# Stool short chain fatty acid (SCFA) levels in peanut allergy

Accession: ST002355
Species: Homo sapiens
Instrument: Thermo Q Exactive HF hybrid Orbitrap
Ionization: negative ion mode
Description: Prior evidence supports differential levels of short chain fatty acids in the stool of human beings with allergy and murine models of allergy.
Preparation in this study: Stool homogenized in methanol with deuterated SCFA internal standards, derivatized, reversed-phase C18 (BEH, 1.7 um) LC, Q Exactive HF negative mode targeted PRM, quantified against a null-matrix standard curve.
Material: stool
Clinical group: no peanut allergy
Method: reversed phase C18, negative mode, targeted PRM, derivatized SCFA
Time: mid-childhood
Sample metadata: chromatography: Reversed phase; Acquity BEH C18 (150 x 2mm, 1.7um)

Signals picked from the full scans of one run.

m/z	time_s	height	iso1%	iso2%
196.8936	355	8.2e3	-	-
187.0132	355	7.8e3	-	-
151.0388	355	7.8e3	-	-
341.9050	355	6.1e3	-	-
268.9202	356	7.8e3	-	-
247.8895	356	7.8e3	-	-
469.9122	356	7.6e3	-	-
387.8756	356	6.5e3	-	-
250.9150	356	6.0e3	-	-
333.8769	356	8.9e3	-	-
366.8743	356	7.9e3	-	-
152.8824	356	7.6e3	-	-
356.9402	356	7.3e3	-	-
259.8156	356	7.1e3	-	-
424.9109	356	7.1e3	-	-
195.0628	356	6.4e3	-	-
245.8924	356	6.2e3	-	-
197.8069	356	9.6e3	-	-
172.8291	356	9.4e3	-	-
214.1440	356	7.9e3	-	-
195.8099	356	7.4e3	-	-
155.8729	356	6.5e3	-	-
325.1837	356	6.1e3	-	-
257.8186	356	2.0e4	-	-
168.8351	356	1.0e4	-	-
367.9058	357	6.8e3	-	-
209.9180	357	6.7e3	-	-
352.9115	357	6.6e3	-	-
255.8214	357	2.0e4	-	-
318.9515	357	7.5e3	-	-
345.8636	357	7.4e3	-	-
433.8360	357	6.0e3	-	-
373.1322	357	5.9e3	-	-
323.8999	357	7.1e3	-	-
432.8647	357	6.0e3	-	-
189.1313	358	2.2e4	-	-
291.0730	358	2.2e4	-	-
354.0686	358	1.8e4	-	-
267.8474	358	1.7e4	-	-
174.9957	358	1.7e4	-	-
263.8888	358	9.3e3	-	-
470.8853	358	7.4e3	-	-
196.8936	358	6.2e3	-	-
164.0454	358	6.2e3	-	-
337.0784	358	1.3e4	-	-
225.9149	358	8.4e3	-	-
221.1037	358	8.0e3	-	-
187.9407	358	7.9e3	-	-
426.8476	358	7.4e3	-	-
340.0892	358	7.4e3	-	-
333.9145	358	6.4e3	-	-
200.9966	358	1.9e4	-	-
247.1373	358	8.0e3	-	-
282.9492	359	7.0e3	-	-
291.8740	359	6.3e3	-	-
168.9475	359	8.7e3	-	-
191.9303	359	7.7e3	-	-
197.0806	359	6.4e3	-	-
195.8099	359	6.3e3	-	-
175.0600	360	7.4e3	-	-
324.9420	360	6.6e3	-	-
306.8769	360	6.2e3	-	-
235.9893	360	8.4e3	-	-
222.9186	360	7.4e3	-	-
216.8884	360	7.2e3	-	-
213.0760	360	6.3e3	-	-
460.8564	360	6.3e3	-	-
433.8360	360	6.0e3	-	-
158.8917	360	6.0e3	-	-
452.8712	360	6.7e3	-	-
244.9389	360	6.4e3	-	-
320.0648	361	9.9e3	-	-
384.8743	361	9.2e3	-	-
159.9806	361	8.5e3	-	-
347.0839	361	6.4e3	-	-
180.9302	361	6.2e3	-	-
352.9116	361	5.9e3	-	-
284.0883	361	2.2e4	-	-
245.1023	361	1.5e4	-	-
181.9308	361	8.2e3	-	-
400.9087	361	6.6e3	-	-
301.1288	361	5.9e3	-	-
385.9383	361	7.7e3	-	-
284.9155	361	6.5e3	-	-
213.0371	361	6.2e3	-	-
373.1321	361	6.1e3	-	-
367.1002	361	5.9e3	-	-
254.9051	362	7.7e3	-	-
242.8745	362	8.2e3	-	-
163.9402	362	6.2e3	-	-
265.1302	362	1.5e4	-	-
308.9114	362	6.3e3	-	-
369.8603	362	6.2e3	-	-
207.9751	362	6.0e3	-	-
209.0116	363	7.0e3	-	-
277.0937	363	6.3e3	-	-
157.0857	363	6.2e3	-	-
308.0519	363	1.8e4	-	-
189.1313	363	9.6e3	-	-
259.8156	363	6.8e3	-	-
218.8732	363	6.1e3	-	-
322.8924	363	7.2e3	-	-
299.1130	363	6.7e3	-	-
279.9541	363	6.4e3	-	-
168.9475	363	7.1e3	-	-
390.8913	363	6.0e3	-	-
313.8799	364	6.0e3	-	-
366.9300	364	6.7e3	-	-
214.1440	364	6.5e3	-	-
306.8768	364	6.6e3	-	-
257.9837	365	6.3e3	-	-
229.0710	365	6.2e3	-	-
199.0014	365	6.1e3	-	-
240.9934	365	1.4e4	-	-
159.1014	365	8.5e3	-	-
320.8903	365	7.4e3	-	-
163.0388	365	6.7e3	-	-
244.9389	365	6.3e3	-	-
213.0760	366	7.5e3	-	-
424.9109	366	6.7e3	-	-
283.0640	366	2.1e4	-	-
292.9862	366	1.0e4	-	-
307.1042	366	1.4e4	-	-
366.8742	366	7.2e3	-	-
247.8895	366	6.8e3	-	-
168.9472	366	6.6e3	-	-
153.9955	367	1.3e4	-	-
261.1338	367	1.3e4	-	-
299.8501	367	6.7e3	-	-
430.9276	367	6.5e3	-	-
244.9848	367	6.4e3	-	-
191.9301	367	6.0e3	-	-
460.8562	367	5.9e3	-	-
167.8355	367	1.1e4	-	-
168.9470	367	7.0e3	-	-
353.1460	368	2.4e4	-	-
296.0882	368	9.5e3	-	-
297.0796	368	7.3e3	-	-
464.8684	368	7.3e3	-	-
323.8998	368	6.6e3	-	-
241.0686	368	6.1e3	-	-
217.0709	368	5.9e3	-	-
312.9347	368	7.9e3	-	-
168.9472	368	7.4e3	-	-
274.9597	368	6.9e3	-	-
462.8783	369	7.1e3	-	-
209.9181	369	6.8e3	-	-
369.8602	369	6.2e3	-	-
470.8853	369	7.2e3	-	-
306.8581	369	7.1e3	-	-
259.8156	369	7.1e3	-	-
176.8995	370	7.8e3	-	-
159.9640	370	9.0e3	-	-
337.8884	370	8.8e3	-	-
214.1440	370	7.5e3	-	-
273.1339	370	7.2e3	-	-
329.1059	370	6.5e3	-	-
174.9970	370	1.1e4	-	-
444.8904	370	6.3e3	-	-
200.9970	370	5.9e3	-	-
406.0908	371	1.3e4	-	-
164.0453	371	7.8e3	-	-
289.8897	371	6.0e3	-	-
384.1090	371	9.5e3	-	-
407.2042	371	6.5e3	-	-
193.0496	371	6.4e3	-	-
216.8883	371	5.9e3	-	-
267.9232	371	7.4e3	-	-
350.9229	371	6.4e3	-	-
241.1015	371	9.3e3	-	-
186.1125	371	8.6e3	-	-
326.8789	371	7.4e3	-	-
373.1320	371	6.8e3	-	-
390.8738	371	6.1e3	-	-
423.0070	371	5.9e3	-	-
215.0664	372	6.6e3	-	-
197.0808	372	6.5e3	-	-
356.9402	372	5.9e3	-	-
323.8999	372	6.2e3	-	-
192.9700	372	6.0e3	-	-
238.0826	372	1.6e4	-	-
236.9357	372	6.3e3	-	-
174.9954	373	1.6e4	-	-
284.9241	373	1.3e4	-	-
263.1495	373	9.4e3	-	-
320.8903	373	6.9e3	-	-
196.9209	373	6.8e3	-	-
159.1014	373	8.3e3	-	-
274.9597	373	6.1e3	-	-
464.8684	373	5.9e3	-	-
239.0918	373	9.5e3	-	-
241.1075	373	7.2e3	-	-
388.8734	373	6.9e3	-	-
226.9000	373	6.1e3	-	-
242.8747	373	7.9e3	-	-
157.8617	373	7.9e3	-	-
387.8756	373	6.5e3	-	-
355.8548	373	6.0e3	-	-
168.9475	374	7.2e3	-	-
433.8359	374	6.3e3	-	-
